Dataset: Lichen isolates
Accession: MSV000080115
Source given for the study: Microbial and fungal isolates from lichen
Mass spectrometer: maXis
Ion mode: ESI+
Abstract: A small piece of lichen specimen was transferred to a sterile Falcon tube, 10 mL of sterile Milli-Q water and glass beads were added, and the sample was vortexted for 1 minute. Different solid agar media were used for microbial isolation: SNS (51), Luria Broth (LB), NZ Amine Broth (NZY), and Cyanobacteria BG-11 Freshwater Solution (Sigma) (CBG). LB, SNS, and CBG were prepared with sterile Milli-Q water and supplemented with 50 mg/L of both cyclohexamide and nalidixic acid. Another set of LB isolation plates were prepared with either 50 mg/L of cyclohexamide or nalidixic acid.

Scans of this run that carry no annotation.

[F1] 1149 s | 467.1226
strong (>30%): 135.0104 214.9547 215.0948 222.1454 225.0531 240.1554 286.3405 287.0714 288.0873 293.0371 298.2902 308.3071 315.0922 319.0401 320.3711 329.1692 332.1731 350.8074 387.3145 401.9347 422.1208 447.4031 448.3892 449.3747 450.3851 452.4442 465.3566 465.4140

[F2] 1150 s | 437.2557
strong (>30%): 122.0207 179.1008 185.1094 339.3489 340.2870 357.3492 358.3289 359.3393 398.1689
medium (5-30%): 93.0461 173.0250 189.0511 239.9488 240.1092 242.2697 251.1318 264.1294 301.2917 315.3007 333.3094 358.3648 365.2832 371.1685 372.1700 375.3559 376.3514 435.0417 435.3241

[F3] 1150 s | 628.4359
strong (>30%): 135.8437 175.0936 176.1380 211.0934 217.1008 273.1841 293.0497 309.1612 339.2757 340.3550 344.2613 346.2620 393.0412 441.2978 505.7795 542.9911 561.4460 562.4698 575.4775 602.9650 613.5872 615.5805 618.3984 624.6266 625.9083 626.4366 626.6422 626.9319

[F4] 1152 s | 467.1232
strong (>30%): 113.0372 139.9946 141.0374 217.0979 220.7465 239.0299 240.1081 241.1083 252.9854 254.8439 269.1134 300.1617 315.1543 320.7794 327.9158 365.1788 382.9772 391.4010 413.3367 432.4284 437.2885 463.4346 464.2233 464.3048 464.3563 465.3132 465.3583 465.3904

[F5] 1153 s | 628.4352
strong (>30%): 167.0732 173.0796 178.1350 188.1045 204.1561 208.1338 211.1885 215.1462 217.1072 319.3016 324.9347 332.6939 354.3221 356.1565 420.1133 424.2272 465.2829 499.3582 546.3997 558.5814 568.2964 569.4289 585.0314 623.9580 624.6539 625.3079 625.6194 625.9202

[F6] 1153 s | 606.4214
strong (>30%): 169.0444 173.0788 174.0729 183.0804 185.1058 207.0298 226.2658 226.9489 236.9511 249.0972 261.1317 321.2607 377.3308 441.2928 461.3117 476.3338 488.8908 541.7295 550.4173 588.4929 592.9432 595.3057 603.0812 603.3986 603.5261 603.8963 604.4120 604.8224

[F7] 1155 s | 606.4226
strong (>30%): 455.2691 603.4094 603.4550 603.9025 604.4214
medium (5-30%): 152.1098 173.0796 175.0960 181.1923 210.1198 241.0837 265.1579 276.1558 332.8575 338.1399 377.7836 378.0118 381.0595 403.2788 419.3756 461.3206 535.4389 541.0074 551.5576 580.8560 595.3839 595.4161 602.5197

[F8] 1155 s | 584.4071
strong (>30%): 109.0401 130.1562 177.1112 190.8910 199.1172 205.0416 217.1027 226.9520 243.1524 265.1611 277.1820 373.1673 399.2521 430.9068 431.0349 441.3141 453.2597 469.3275 476.8946 497.1550 503.2175 523.9782 531.4581 543.4684 563.2625 568.2996 570.3368 582.3943

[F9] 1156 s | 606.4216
strong (>30%): 173.0799 467.7427 603.4081 603.9202 604.4204
medium (5-30%): 133.0836 146.1243 169.0448 261.1299 269.2834 305.1481 347.1774 366.7633 385.1855 441.2942 455.2791 485.3162 494.2974 534.2981 557.4448 587.4324 590.5233 591.5737 595.9048 600.1680 601.1436 604.5056

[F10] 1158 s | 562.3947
strong (>30%): 173.0834 217.1018 450.2768 559.3910 559.5138 560.3813 560.5239
medium (5-30%): 129.9858 133.0878 136.0848 146.1116 177.1084 243.1490 277.0889 282.2759 310.3251 391.8063 394.9207 406.7108 467.0961 481.2547 485.3413 497.2121 499.3802 523.3036 542.3316 545.4786 559.3118

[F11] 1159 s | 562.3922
strong (>30%): 118.1185 133.0878 176.0320 195.0350 197.0777 199.1282 221.1278 249.0185 282.2883 289.1237 310.2163 321.1356 374.3904 402.2158 405.1669 478.3990 479.4012 490.3041 500.9825 523.5038 548.3969 559.3777 559.4282 559.4993 559.6022 560.1636 560.3785 560.5197

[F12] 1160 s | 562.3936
strong (>30%): 551.3923 551.8640 559.3915 559.5201 559.8877 560.3905
medium (5-30%): 133.0792 166.0842 173.0765 221.1384 244.1681 266.0952 292.1062 314.3146 322.7321 400.2148 408.2216 435.6998 468.3661 506.3249 510.8267 524.6250 528.3514 528.4521 530.6413 552.3818 555.3451 560.5198

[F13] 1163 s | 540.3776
strong (>30%): 116.9899 117.0933 137.1339 201.9466 209.1254 216.9891 261.1283 265.9586 282.2744 283.2780 293.0763 293.1649 298.1613 302.9158 315.1614 354.2095 371.1681 372.0995 373.1014 387.3162 441.2910 500.9735 529.8585 535.4427 537.3852 538.2373 538.3435 538.6124

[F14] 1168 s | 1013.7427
strong (>30%): 175.0856 242.0150 322.1750 331.3345 333.0140 368.7058 391.1180 409.1517 420.9344 456.7115 469.3279 540.3416 550.9133 587.4611 739.9816 775.4873 779.0761 823.1350 828.7291 845.5610 924.6485 930.7683 932.2108 941.1039 949.4286 973.4023 1000.3599 1011.8479

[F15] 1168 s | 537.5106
strong (>30%): 122.0994 162.9040 198.2253 210.1143 217.1105 225.2584 227.1292 255.1398 266.1735 281.2904 282.2803 283.2791 320.1812 344.2465 371.4357 384.9236 409.2564 417.2308 417.7428 441.2958 442.3173 529.3668 535.3289 535.4725
medium (5-30%): 207.1303 217.0600 228.9776 530.3763

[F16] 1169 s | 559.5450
strong (>30%): 557.4425
medium (5-30%): 135.0010 144.0748 173.0760 181.9492 217.1032 258.1822 299.2485 300.2665 313.2750 314.2784 315.0847 330.8247 395.0926 438.7229 458.2791 463.1749 470.0234 473.9755 475.1418 502.3489 517.4808 518.3391 518.8447 525.9499 538.5048 557.3572 557.9205

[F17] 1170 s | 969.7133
strong (>30%): 174.0183 181.9598 294.9442 326.0201 331.0634 349.0011 356.0675 363.2654 406.2107 437.4395 441.2859 445.3801 447.9628 477.4218 494.9487 576.2712 658.4542 738.5162 756.0732 775.4869 798.2145 870.4082 880.7556 890.4156 893.7624 910.4763 967.5179 967.9042

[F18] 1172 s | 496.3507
strong (>30%): 158.9649 159.0758 226.9468 232.1290 254.1395 270.0452 276.1515 297.9354 319.9606 320.1636 330.1945 332.2810 344.2541 368.2628 373.1985 397.8263 401.3752 427.2466 437.2345 455.1230 475.3970 476.4132 476.5129 485.8337 493.3702 493.8580 494.3604 494.7534

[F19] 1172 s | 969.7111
strong (>30%): 177.1103 208.9361 293.1283 302.2589 304.3768 337.1347 495.2538 496.3307 549.8210 553.7341 585.2734 642.9286 662.3970 689.2489 747.5540 753.5190 769.6503 777.5048 825.6785 883.4917 895.9169 922.7074 950.2054 959.4304 965.6934 966.8477 967.4861 967.9814

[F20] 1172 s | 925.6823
strong (>30%): 776.5170 922.0106 922.9717 923.0258
medium (5-30%): 164.9247 173.0795 254.9397 259.1100 261.1286 262.1347 319.1779 332.8581 339.0083 340.0168 385.1816 397.1835 442.2937 447.1077 510.3422 564.1423 597.1830 677.9932 753.5067 803.9484 912.2720 914.9440 922.8525 923.7476

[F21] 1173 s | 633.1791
strong (>30%): 173.0769 371.0983 629.5201 631.4388
medium (5-30%): 107.0830 139.1084 174.0890 186.1175 207.0302 209.0367 210.9258 219.0763 224.0711 235.1322 266.9925 285.0273 292.0694 398.8312 460.7955 472.7232 477.1213 483.2795 487.7527 498.8656 535.7897 545.4474 579.1072 627.3893

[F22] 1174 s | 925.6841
strong (>30%): 922.0104 922.0196 923.0191
medium (5-30%): 134.0911 166.9887 191.0453 261.1299 265.9723 353.0465 377.3277 383.9443 390.1544 419.3232 469.3367 469.3885 485.3337 518.3313 529.2083 536.3703 633.1654 647.2049 667.4006 754.5230 769.9869 787.8784 798.4329 854.5091 863.6736

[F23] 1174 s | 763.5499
strong (>30%): 155.0996 173.0742 180.9943 182.0159 184.8896 217.1012 226.9553 255.1462 285.8444 304.1581 328.7675 333.9446 343.2245 347.1812 351.0673 379.4106 452.4598 482.3698 484.5492 492.9488 509.2725 514.1844 588.9529 628.8409 676.1183 728.0974 760.0671 760.9453

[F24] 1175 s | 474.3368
strong (>30%): 163.0511 188.1006 210.1111 232.1384 266.1667 267.2144 272.1354 275.9771 315.7093 327.6708 335.0069 337.9019 351.1992 352.1938 362.7222 405.3757 409.0226 432.2670 443.0508 459.3918 459.8810 463.3256 470.2807 471.1789 471.3236 471.3621 471.8055 472.3374

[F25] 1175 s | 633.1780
strong (>30%): 631.4348
medium (5-30%): 168.0574 200.1239 215.1375 233.1736 254.7962 274.0595 281.0523 281.1625 373.0943 392.1061 407.4782 430.9149 435.4093 441.3265 444.1533 447.2836 466.3613 482.2598 485.0874 498.8915 509.7524 511.3579 540.5167 563.4433 575.5007 629.4960 631.5514

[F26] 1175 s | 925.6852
strong (>30%): 922.0090
medium (5-30%): 134.1485 217.1008 262.1234 307.9737 312.7492 318.2748 320.8685 320.9041 364.2666 443.3106 496.3342 505.3851 507.3646 562.8562 601.5477 697.4072 753.5150 768.0154 775.3188 776.4858 789.9717 824.8651 834.5594 839.4307 922.6854 923.0080 923.2802

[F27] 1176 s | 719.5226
strong (>30%): 137.1292 175.1458 177.1056 227.9542 242.2001 258.9362 260.0712 265.0246 272.2007 282.2745 305.1472 365.3228 371.2122 397.2932 441.2994 444.9835 514.9821 566.1608 572.8483 603.4228 631.3820 639.8669 641.5546 681.2183 699.6418 716.5121 716.5557 716.6592

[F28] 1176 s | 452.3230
strong (>30%): 139.0704 146.1142 148.0016 175.0167 197.0664 199.1197 254.1196 292.7765 301.6873 308.7177 324.0954 329.1599 335.0101 337.1336 352.8697 382.3109 383.0810 385.1665 386.9832 389.2731 390.2672 399.3270 413.2835 449.3106 449.3774 450.2174 450.2681 450.3496

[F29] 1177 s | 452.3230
strong (>30%): 135.0860 173.0775 181.9538 189.0119 214.9594 252.8745 254.1389 268.9696 276.1555 301.0656 315.1718 321.1572 343.3786 348.3347 377.1104 381.3622 383.1912 385.0714 425.1459 435.3909 441.3011 449.1964 449.3630 449.8589 450.3300 450.3497

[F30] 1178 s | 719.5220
strong (>30%): 78.9633 163.1146 173.0765 173.1263 217.0973 226.9608 232.9851 257.9286 258.2743 268.9598 282.9472 305.1683 335.2909 342.3210 358.9527 414.9849 431.2784 441.8699 442.2884 553.3488 558.2756 575.5338 580.9034 603.6629 663.4471 705.6831 710.1154 717.7001

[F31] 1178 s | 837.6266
strong (>30%): 100.1131 125.1084 141.0964 158.9605 173.0759 220.1612 266.0529 307.1045 309.8415 325.1464 393.3009 457.1702 457.2596 539.8179 581.4696 584.5356 634.9181 673.4182 704.2669 739.6879 768.5666 775.4905 778.7248 817.0350 826.7463 834.7742 835.4689 835.5677

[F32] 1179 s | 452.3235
strong (>30%): 147.1148 161.0197 173.0771 212.2635 217.1101 226.9435 295.8881 315.1515 344.2575 353.2337 362.7684 376.1574 385.1768 388.0464 406.7562 421.2656 426.8107 429.3308 431.2713 433.3983 441.2716 441.3062 443.2319 444.6913 450.4978 450.7175

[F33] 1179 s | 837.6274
strong (>30%): 136.1107 751.5428 775.4914 776.4864 833.5507
medium (5-30%): 163.1328 197.9762 221.1167 226.9558 255.9418 267.1781 395.9074 404.1913 423.2573 452.2738 505.0685 512.1244 523.8334 575.4923 659.6545 685.4244 691.7909 739.8578 768.5301 778.6936 834.5918 835.6828 835.7776

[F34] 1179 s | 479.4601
strong (>30%): 321.3234 441.2987 461.4213 462.4241
medium (5-30%): 77.9375 99.0607 125.0287 125.1088 131.0845 148.8119 151.0711 170.1412 177.1354 225.1413 226.1496 269.0291 298.1967 322.3312 382.3122 383.9601 407.2621 411.3249 421.3619 458.4064 459.3358 476.3240 477.2939 477.3563

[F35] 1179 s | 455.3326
strong (>30%): 452.3030 452.8061 453.3083
medium (5-30%): 173.0796 209.1837 232.9796 256.2666 281.1697 291.7194 304.9710 371.1561 395.1474 413.7787 448.3249 451.7068 452.7114 453.2173 453.4300 453.8061
weak (<5%): 174.0786 175.0121 340.1637 397.3582 452.4251 452.9343 453.1702

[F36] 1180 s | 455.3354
strong (>30%): 452.3021 452.8032 453.3067
medium (5-30%): 98.1003 123.0978 151.1493 171.0068 222.9078 237.9699 249.9214 251.0081 261.0197 265.9691 328.3202 346.8253 383.3012 414.1916 414.2200 421.8825 434.1899 435.4018 438.2887 446.7290 452.4440 453.1622 453.4256 453.6952 453.8045

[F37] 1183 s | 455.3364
strong (>30%): 452.3036 452.7977
medium (5-30%): 63.9834 163.1451 165.0879 226.9458 266.1113 273.0256 332.0407 365.3306 411.2873 414.2513 435.2137 436.4270 437.2340 437.4208 438.4167 451.7181 452.8906 453.3103 453.3815 453.8064

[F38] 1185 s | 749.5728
strong (>30%): 129.9973 146.1289 162.9953 193.1111 199.0233 205.1357 217.0364 226.9543 252.9602 265.9590 313.2690 314.2806 341.2616 455.2747 466.3400 466.5292 469.2816 483.2934 497.2736 498.2821 511.2859 511.4301 526.2131 577.4733 613.5325 709.3741 710.3930 747.5260

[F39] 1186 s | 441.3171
strong (>30%): 122.0005 134.9984 158.1408 158.9628 165.1574 173.0167 275.2309 292.1647 304.9813 311.2908 317.9771 319.3485 320.3060 371.1534 373.3908 389.1761 390.8702 408.2707 422.3617 434.8869 437.8096 438.2433 438.4179 439.2422 439.2853 439.3745 439.4106

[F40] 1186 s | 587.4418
strong (>30%): 173.0754 265.9654 297.0120 310.3364 584.3877
medium (5-30%): 129.9864 158.9678 161.8819 171.1525 179.0690 192.1059 226.9434 232.9795 289.0805 302.1413 331.1971 385.2792 467.7987 522.0172 542.3931 545.0002 579.0690 581.8693 584.4743 585.4207 585.4579 585.5815

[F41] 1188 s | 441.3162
strong (>30%): 167.9825 171.0012 208.0447 210.1139 265.9555 265.9783 286.2713 306.8854 324.1817 337.1375 342.0817 365.4487 367.2200 371.1607 384.3180 400.3581 408.2739 411.2390 412.7499 421.3603 422.3682 437.2633 438.2342 438.3947 439.2981 439.3726

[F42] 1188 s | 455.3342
strong (>30%): 160.0031 173.0791 181.9484 230.0778 274.9365 289.2457 317.9161 343.8512 357.3331 376.1410 381.2923 396.3578 414.2636 446.4083 452.2363 452.2980 452.8046
medium (5-30%): 142.0578 185.8918 294.1508 315.1539 384.7981 413.2960 453.2169 453.2815

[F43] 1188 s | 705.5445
strong (>30%): 147.1144 158.9619 184.8838 217.1095 274.1252 276.9499 277.1454 291.1749 294.9364 349.2193 351.1486 379.9178 430.9131 459.6716 500.0522 500.9151 529.8942 529.9309 599.0118 603.9564 607.4390 657.8342 668.9581 702.1348 703.3218 703.4581 703.5388 703.6175

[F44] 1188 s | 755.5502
strong (>30%): 753.5117
medium (5-30%): 158.9700 199.0200 217.0995 284.9931 313.2702 335.2436 435.2720 467.2942 468.2929 471.2864 474.7929 483.2811 497.2722 511.2857 511.3486 577.4678 657.3340 692.5222 714.1945 751.5459 752.5379 752.6039
weak (<5%): 159.0303 265.9643 397.3730 558.6707 619.5112

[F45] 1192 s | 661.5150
strong (>30%): 129.9862 158.9655 173.0817 173.1058 186.1203 217.1002 218.1090 226.9464 301.1977 321.8396 349.1868 363.7623 364.8867 396.1886 430.9324 457.0182 464.3701 506.3396 509.3491 525.8259 528.5724 563.4525 591.4965 595.3218 614.8420 619.3297 644.4386 659.4434

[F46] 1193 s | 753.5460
strong (>30%): 226.9472 497.2703 511.2849 749.5336 750.5408
medium (5-30%): 173.0800 181.0444 217.0445 335.2756 436.2765 441.3002 461.3021 482.9143 483.3171 500.2558 512.2914 547.9533 577.4778 578.4849 579.4803 625.7476 646.8072 649.1783 709.3715 711.4722 751.4572 751.5109 751.5552

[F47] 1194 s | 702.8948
strong (>30%): 158.9648 226.9502 430.9127 498.9129
medium (5-30%): 129.9903 217.1031 227.9569 287.1603 293.2292 294.9376 294.9630 349.3599 359.8914 362.9290 391.9198 412.3568 431.8966 445.3651 479.5437 494.2687 566.8871 645.8358 682.5010 683.5985 688.5718 695.8976 699.5507 700.5544

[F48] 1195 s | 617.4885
strong (>30%): 151.0681 158.9632 173.0737 197.9755 200.1687 263.0744 265.9716 278.2130 291.1917 350.3394 398.3214 405.2950 465.1022 465.9095 477.4330 480.0196 547.4185 547.9448 601.9961 606.9039
medium (5-30%): 184.8917 217.0987 226.9480 243.9316 274.9725 537.9048 547.9774 583.8761

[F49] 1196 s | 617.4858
strong (>30%): 173.0782 199.0528 215.1407 217.1063 226.9499 243.9446 322.2036 350.2323 356.2885 359.8740 362.9247 430.9131 456.9668 483.3406 492.5775 537.1356 537.8877 544.6155 582.8901 584.3682 591.2491 599.1346 615.3879 615.4745 615.5262 615.6545
medium (5-30%): 485.1231 511.2640

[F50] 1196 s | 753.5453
strong (>30%): 62.0184 86.9944 109.1004 197.9732 221.0899 226.9472 291.2026 301.1974 321.2505 338.1292 344.8597 362.9287 379.9223 483.2812 497.2719 502.3834 511.2874 512.3018 577.4861 603.8156 610.9229 711.3638 712.3784 749.5367 750.4933 750.5298 750.7184 751.5262

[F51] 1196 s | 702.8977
strong (>30%): 158.9641 226.9519 362.9250 430.9116
medium (5-30%): 67.0360 191.0700 222.9523 233.0371 251.2192 268.1644 282.2418 297.9937 385.2048 402.9475 431.9076 432.9235 455.0415 461.7914 470.4453 498.8970 500.9035 518.3401 532.1470 540.8922 566.8994 575.1576 643.3926 700.5409
